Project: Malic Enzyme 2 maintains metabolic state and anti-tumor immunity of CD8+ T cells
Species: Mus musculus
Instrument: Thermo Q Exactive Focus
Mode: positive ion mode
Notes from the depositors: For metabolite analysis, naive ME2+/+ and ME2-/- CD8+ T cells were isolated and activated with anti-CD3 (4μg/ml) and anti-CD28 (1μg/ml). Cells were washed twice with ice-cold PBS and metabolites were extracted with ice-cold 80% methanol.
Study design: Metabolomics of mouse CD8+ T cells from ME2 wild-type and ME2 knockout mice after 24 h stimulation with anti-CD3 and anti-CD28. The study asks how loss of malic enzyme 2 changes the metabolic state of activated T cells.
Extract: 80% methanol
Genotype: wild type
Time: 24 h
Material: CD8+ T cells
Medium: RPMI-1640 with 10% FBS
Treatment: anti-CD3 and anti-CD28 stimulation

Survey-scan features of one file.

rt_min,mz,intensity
2.05,311.126,3.7e6
2.21,144.982,3.5e6
2.40,663.454,4.7e6
2.41,149.023,2.6e7
2.41,413.266,2.3e7
2.41,803.543,8.4e6
2.41,531.408,3.2e6
2.43,391.284,9.0e7
2.43,460.415,5.9e6
2.43,425.378,5.9e6
2.43,798.588,4.5e6
2.43,429.240,4.4e6
2.43,449.337,2.7e6
2.46,279.159,5.0e6
2.49,191.143,2.8e6
2.50,507.272,3.1e7
2.50,228.196,1.5e7
2.50,226.180,1.4e7
2.50,523.246,9.3e6
2.50,244.191,8.0e6
2.50,338.342,7.3e6
2.50,530.348,4.8e6
2.50,173.132,4.1e6
2.50,189.112,3.7e6
2.50,198.185,2.9e6
2.50,149.096,2.5e6
2.52,485.290,1.3e8
2.52,502.316,9.0e7
2.52,543.343,1.5e7
2.52,337.201,9.6e6
2.52,986.599,8.9e6
2.52,209.154,6.9e6
2.52,133.101,5.4e6
2.52,171.102,2.6e6
2.52,208.169,2.5e6
2.52,991.554,2.5e6
2.55,376.259,4.0e7
2.55,393.286,2.1e7
2.61,916.520,3.0e6
2.63,415.211,1.1e8
